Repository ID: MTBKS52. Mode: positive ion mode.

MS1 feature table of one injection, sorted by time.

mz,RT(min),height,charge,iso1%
118.944,0.07,7.1e0,-,-
131.927,0.07,5.1e0,-,-
157.029,0.10,4.1e0,-,-
105.962,0.11,5.1e0,-,-
117.946,0.12,1.6e1,-,-
101.049,0.12,4.1e0,-,-
151.943,0.13,7.4e0,-,-
107.958,0.14,1.1e1,-,-
131.963,0.14,3.0e0,-,-
175.049,0.14,2.0e0,-,-
135.949,0.15,1.2e1,-,-
153.128,0.15,3.0e0,-,-
131.926,0.16,4.1e0,-,-
102.093,0.17,6.1e0,-,-
135.943,0.18,1.3e1,-,-
129.033,0.18,4.1e0,-,-
130.968,0.19,3.5e1,-,-
213.922,0.19,2.0e0,-,-
130.971,0.23,3.8e1,-,-
117.934,0.24,2.1e1,-,-
158.964,0.25,7.4e1,-,-
241.893,0.27,6.1e0,-,-
143.962,0.28,2.4e1,-,-
107.951,0.29,1.0e1,-,-
114.076,0.30,1.3e1,-,-
112.956,0.32,1.0e1,-,-
184.959,0.32,2.0e0,-,-
142.964,0.37,1.8e1,-,-
102.074,0.37,3.0e0,-,-
131.930,0.38,7.1e0,-,-
105.966,0.38,4.1e0,-,-
135.944,0.40,1.5e1,-,-
128.028,0.40,5.1e0,-,-
113.966,0.41,5.5e1,-,-
102.090,0.41,1.1e1,-,-
112.959,0.41,6.1e0,-,-
139.965,0.41,1.0e1,-,-
126.951,0.42,3.0e0,-,-
128.956,0.44,3.9e1,-,-
130.966,0.45,3.7e1,-,-
114.964,0.45,1.5e1,-,-
111.024,0.45,8.1e0,-,-
140.971,0.46,4.1e0,-,-
142.958,0.48,1.8e1,-,-
147.934,0.50,4.1e0,-,-
223.054,0.50,3.0e0,-,-
158.965,0.51,8.3e1,-,-
114.971,0.51,1.2e1,-,-
142.963,0.52,1.0e1,-,-
139.971,0.52,1.3e1,-,-
147.057,0.52,5.7e0,-,-
156.975,0.53,8.1e0,-,-
128.046,0.53,2.0e0,-,-
163.930,0.54,4.1e0,-,-
128.951,0.55,4.3e1,-,-
117.949,0.55,1.1e1,-,-
149.045,0.57,8.1e0,-,-
139.038,0.58,8.1e0,-,-
130.971,0.59,4.3e1,-,-
102.101,0.61,6.1e0,-,-
186.957,0.63,2.1e1,-,-
118.939,0.63,1.1e1,-,-
133.930,0.63,3.0e0,-,-
117.936,0.64,2.0e1,-,-
296.948,0.69,7.4e1,-,-
133.002,0.69,4.5e1,-,-
755.850,0.69,3.6e1,-,-
450.903,0.70,6.0e1,-,-
500.886,0.70,3.1e1,-,-
124.045,0.70,1.2e1,-,-
112.969,0.71,9.1e1,-,-
100.025,0.71,7.0e1,-,-
105.004,0.71,5.1e1,-,-
443.863,0.71,5.1e1,-,-
117.947,0.71,4.7e1,-,-
123.043,0.71,3.9e1,-,-
214.921,0.72,8.3e1,-,-
1366.391,0.77,6.1e1,-,-
1468.288,0.78,8.0e1,-,-
997.528,0.78,7.8e1,-,-
1166.465,0.78,7.6e1,-,-
846.629,0.78,4.8e1,-,-
798.623,0.79,9.1e1,-,-
952.540,0.79,7.2e1,-,-
996.551,0.79,5.7e1,-,-
1072.496,0.80,4.7e1,-,-
448.755,0.80,5.8e1,-,-
298.998,0.84,7.2e1,-,-
120.067,0.84,5.4e1,-,-
177.066,0.86,5.0e1,-,-
203.056,0.86,3.7e1,-,-
114.972,0.86,1.2e1,-,-
324.063,0.93,5.0e1,-,-
120.071,0.93,2.3e1,-,-
360.155,0.94,7.6e1,-,-
883.756,0.94,5.9e1,-,-
558.076,0.96,8.8e1,-,-
152.061,0.96,4.1e1,-,-
130.047,0.96,6.5e1,-,-
133.062,0.96,5.8e1,-,-
725.206,0.96,5.8e1,-,-
414.052,0.96,4.2e1,-,-
354.106,0.96,3.3e1,-,-
836.124,0.97,6.0e1,-,-
130.054,0.98,6.2e1,-,-
897.169,0.99,8.9e0,-,-
460.206,1.00,7.3e1,-,-
118.087,1.01,8.8e1,-,-
397.047,1.02,2.8e1,-,-
463.069,1.02,2.6e1,-,-
259.955,1.03,7.1e0,-,-
114.075,1.06,9.1e0,-,-
127.036,1.07,3.3e1,-,-
247.958,1.07,1.0e1,-,-
247.050,1.08,3.2e1,-,-
205.951,1.08,2.9e1,-,-
335.028,1.08,9.5e0,-,-
223.059,1.09,5.1e0,-,-
568.004,1.09,3.6e0,-,-
394.988,1.10,1.4e1,-,-
451.065,1.10,1.3e1,-,-
383.085,1.12,4.2e1,-,-
149.041,1.12,1.0e1,-,-
203.035,1.12,5.1e0,-,-
127.044,1.14,1.8e1,-,-
147.077,1.15,4.1e1,-,-
131.046,1.15,5.9e0,-,-
130.048,1.16,3.5e1,-,-
130.963,1.16,1.6e1,-,-
379.977,1.16,9.7e0,-,-
182.976,1.16,4.1e0,-,-
113.970,1.17,2.5e1,-,-
101.039,1.18,7.1e0,-,-
261.039,1.19,1.0e1,-,-
136.064,1.19,5.4e0,-,-
117.940,1.19,5.1e0,-,-
357.946,1.19,5.1e0,-,-
141.963,1.21,3.9e1,-,-
112.967,1.21,5.1e0,-,-
148.066,1.24,3.8e1,-,-
171.149,1.25,4.1e0,-,-
396.037,1.28,3.2e1,-,-
115.037,1.28,2.5e1,-,-
169.985,1.28,1.1e1,-,-
133.059,1.29,1.1e1,-,-
543.049,1.29,8.8e0,-,-
193.916,1.29,5.1e0,-,-
364.068,1.30,6.8e1,-,-
129.017,1.30,1.5e1,-,-
130.979,1.30,1.4e1,-,-
102.102,1.30,6.1e0,-,-
111.032,1.31,7.1e0,-,-
141.961,1.33,4.5e1,-,-
124.038,1.34,1.5e1,-,-
147.077,1.34,1.1e1,-,-
113.026,1.34,1.7e1,-,-
143.039,1.35,2.5e1,-,-
169.972,1.35,4.1e0,-,-
113.966,1.36,2.6e1,-,-
114.964,1.36,1.0e1,-,-
290.126,1.37,1.2e1,-,-
189.041,1.38,2.3e1,-,-
111.979,1.38,4.1e0,-,-
158.967,1.39,3.7e1,-,-
128.953,1.39,3.3e1,-,-
247.042,1.40,1.2e1,-,-
118.094,1.40,8.1e0,-,-
133.031,1.40,6.0e1,-,-
114.069,1.40,8.9e0,-,-
117.937,1.40,8.1e0,-,-
151.057,1.40,7.9e0,-,-
466.988,1.40,6.1e0,-,-
141.958,1.41,5.0e1,-,-
397.028,1.41,5.1e0,-,-
315.976,1.42,4.1e0,-,-
148.065,1.45,1.4e1,-,-
115.036,1.46,1.5e1,-,-
116.067,1.46,5.1e0,-,-
450.974,1.48,7.2e1,-,-
113.026,1.48,6.7e1,-,-
322.089,1.48,6.2e1,-,-
125.027,1.48,5.1e1,-,-
141.017,1.48,5.0e1,-,-
143.037,1.48,5.0e1,-,-
303.970,1.48,7.1e0,-,-
157.019,1.49,8.8e1,-,-
175.027,1.49,4.2e1,-,-
391.974,1.49,3.4e1,-,-
111.009,1.50,7.4e1,-,-
201.958,1.50,3.6e1,-,-
157.013,1.51,7.9e1,-,-
263.962,1.51,3.7e1,-,-
155.972,1.51,6.1e0,-,-
115.961,1.52,8.0e0,-,-
333.147,1.53,3.8e0,-,-
381.081,1.54,2.9e1,-,-
149.048,1.54,8.1e0,-,-
133.060,1.54,6.7e0,-,-
141.020,1.54,4.1e0,-,-
308.082,1.55,4.1e0,-,-
131.969,1.55,3.0e0,-,-
153.043,1.56,2.0e1,-,-
126.968,1.56,4.1e0,-,-
256.125,1.56,2.2e1,-,-
130.051,1.57,4.6e1,-,-
104.105,1.57,1.3e1,-,-
170.083,1.58,2.3e1,-,-
141.959,1.59,5.3e1,-,-
128.953,1.59,2.9e1,-,-
153.048,1.59,9.1e0,-,-
115.974,1.59,4.1e0,-,-
141.005,1.59,4.1e0,-,-
163.096,1.60,9.2e0,-,-
112.963,1.61,7.1e0,-,-
149.043,1.61,4.9e0,-,-
228.971,1.62,3.5e1,-,-
246.156,1.62,1.1e1,-,-
161.118,1.62,2.0e0,-,-
466.030,1.63,2.0e0,-,-
215.941,1.64,8.1e0,-,-
313.083,1.64,2.0e0,-,-
182.972,1.65,9.1e0,-,-
147.036,1.65,8.2e0,-,-
396.016,1.66,6.1e0,-,-
275.892,1.66,4.1e0,-,-
124.947,1.66,2.5e0,-,-
127.041,1.67,1.3e1,-,-
121.062,1.67,1.8e1,-,-
157.024,1.67,1.5e1,-,-
117.935,1.67,1.3e1,-,-
179.070,1.67,3.0e0,-,-
182.086,1.68,2.1e1,-,-
307.073,1.68,5.1e0,-,-
247.028,1.69,2.0e0,-,-
141.963,1.70,6.1e1,-,-
365.087,1.70,3.0e0,-,-
130.052,1.71,2.9e1,-,-
139.024,1.71,2.0e1,-,-
126.971,1.71,6.1e0,-,-
348.083,1.71,5.1e0,-,-
344.076,1.71,5.1e0,-,-
114.979,1.72,1.3e1,-,-
276.001,1.72,1.2e1,-,-
696.070,1.72,8.1e0,-,-
115.036,1.72,6.1e0,-,-
308.104,1.72,4.1e0,-,-
130.976,1.73,2.3e1,-,-
145.963,1.73,1.1e1,-,-
275.884,1.73,5.1e0,-,-
316.010,1.73,2.0e0,-,-
113.963,1.73,2.2e1,-,-
102.092,1.73,9.1e0,-,-
135.951,1.73,9.1e0,-,-
130.049,1.74,2.4e1,-,-
397.032,1.74,6.1e0,-,-
360.138,1.74,2.0e0,-,-
118.943,1.76,6.6e0,-,-
385.083,1.77,1.2e1,-,-
152.061,1.77,5.1e0,-,-
374.123,1.77,2.0e0,-,-
201.960,1.78,7.6e0,-,-
107.949,1.78,5.1e0,-,-
171.159,1.78,3.0e0,-,-
141.960,1.78,5.8e1,-,-
143.968,1.78,2.2e1,-,-
184.985,1.78,6.1e0,-,-
330.060,1.81,8.4e1,-,-
158.966,1.81,5.3e1,-,-
130.970,1.82,3.2e1,-,-
101.967,1.82,3.0e0,-,-
128.954,1.83,3.9e1,-,-
113.034,1.84,8.0e1,-,-
484.105,1.84,2.1e1,-,-
385.108,1.84,1.5e1,-,-
114.084,1.84,9.1e0,-,-
123.046,1.87,9.0e1,-,-
308.086,1.87,8.7e1,-,-
147.045,1.87,8.1e1,-,-
119.050,1.87,4.7e1,-,-
130.052,1.88,5.0e1,-,-
269.164,1.88,4.3e1,-,-
381.078,1.88,1.9e1,-,-
298.587,1.88,1.7e1,-,-
261.931,1.88,8.7e0,-,-
152.059,1.89,5.7e1,-,-
275.003,1.89,1.4e1,-,-
104.108,1.89,6.0e0,-,-
129.037,1.89,6.4e0,-,-
189.131,1.91,2.1e1,-,-
114.074,1.92,1.7e1,-,-
112.966,1.92,9.1e0,-,-
111.029,1.93,1.2e1,-,-
186.963,1.94,1.9e1,-,-
149.048,1.94,7.8e0,-,-
322.075,1.96,1.8e1,-,-
137.063,1.98,2.4e1,-,-
268.977,1.98,8.7e0,-,-
101.961,2.00,3.0e0,-,-
114.082,2.01,1.2e1,-,-
182.982,2.01,9.1e0,-,-
131.953,2.01,3.0e0,-,-
128.957,2.02,4.0e1,-,-
114.973,2.03,9.1e0,-,-
259.048,2.04,6.4e0,-,-
427.053,2.04,2.0e0,-,-
141.057,2.05,6.1e0,-,-
145.058,2.05,4.1e0,-,-
130.044,2.06,7.1e0,-,-
151.941,2.06,2.0e0,-,-
131.965,2.07,8.4e0,-,-
137.971,2.07,5.1e0,-,-
111.979,2.08,1.1e1,-,-
143.118,2.08,1.0e1,-,-
100.509,2.09,6.1e0,-,-
290.168,2.09,4.1e0,-,-
187.935,2.10,4.1e0,-,-
246.149,2.11,9.1e0,-,-
149.055,2.11,6.1e0,-,-
102.099,2.11,5.1e0,-,-
116.062,2.11,7.1e0,-,-
115.960,2.12,1.1e1,-,-
114.964,2.12,1.1e1,-,-
102.020,2.12,4.1e0,-,-
113.965,2.14,5.2e1,-,-
110.021,2.14,7.3e0,-,-
115.078,2.14,3.0e0,-,-
229.157,2.16,7.8e1,-,-
383.999,2.16,1.4e1,-,-
127.038,2.17,5.1e0,-,-
143.038,2.17,5.1e0,-,-
102.035,2.17,2.0e0,-,-
114.075,2.18,1.6e1,-,-
112.963,2.18,1.4e1,-,-
397.192,2.18,2.0e0,-,-
114.970,2.19,1.8e1,-,-
111.021,2.21,2.2e1,-,-
149.031,2.21,7.1e0,-,-
132.103,2.21,6.1e0,-,-
416.097,2.21,3.0e0,-,-
141.964,2.22,6.4e1,-,-
175.113,2.22,3.0e0,-,-
100.508,2.22,9.1e0,-,-
110.026,2.22,6.1e0,-,-
460.195,2.22,3.0e0,-,-
114.959,2.23,7.1e0,-,-
129.050,2.23,6.7e0,-,-
348.149,2.24,7.1e0,-,-
334.137,2.24,3.0e0,-,-
349.059,2.24,2.0e0,-,-
114.074,2.25,1.7e1,-,-
143.959,2.27,1.5e1,-,-
129.958,2.28,2.0e0,-,-
538.132,2.30,3.1e1,-,-
468.181,2.30,3.0e0,-,-
186.960,2.31,2.7e1,-,-
154.996,2.32,8.6e0,-,-
114.989,2.32,6.3e0,-,-
120.073,2.33,6.0e0,-,-
275.102,2.33,4.1e0,-,-
169.041,2.33,3.0e0,-,-
102.093,2.35,1.0e1,-,-
534.092,2.35,2.0e0,-,-
111.023,2.36,1.7e1,-,-
129.040,2.36,8.4e0,-,-
149.041,2.36,7.8e0,-,-
158.966,2.37,9.3e1,-,-
159.978,2.37,7.8e0,-,-
145.977,2.37,3.0e0,-,-
148.070,2.37,2.0e0,-,-
114.077,2.38,1.3e1,-,-
141.014,2.40,3.0e0,-,-
130.970,2.41,5.8e1,-,-
389.190,2.41,5.1e0,-,-
201.960,2.41,2.0e0,-,-
186.152,2.42,5.1e0,-,-
114.072,2.44,1.1e1,-,-
114.966,2.44,9.1e0,-,-
175.045,2.44,3.3e0,-,-
176.988,2.44,3.0e0,-,-
210.945,2.44,6.1e0,-,-
485.115,2.44,2.0e0,-,-
128.954,2.45,4.6e1,-,-
125.066,2.45,3.0e0,-,-
186.965,2.46,2.4e1,-,-
157.042,2.46,8.1e0,-,-
142.971,2.46,5.1e0,-,-
115.066,2.47,2.0e0,-,-
111.981,2.48,1.3e1,-,-
112.951,2.48,8.1e0,-,-
129.041,2.48,5.1e0,-,-
158.964,2.49,8.3e1,-,-
120.009,2.49,3.0e0,-,-
130.970,2.50,5.2e1,-,-
171.990,2.50,8.1e0,-,-
138.982,2.50,5.1e0,-,-
485.115,2.50,2.0e0,-,-
113.965,2.51,5.4e1,-,-
114.077,2.51,9.1e0,-,-
117.929,2.51,8.9e0,-,-
147.933,2.51,5.1e0,-,-
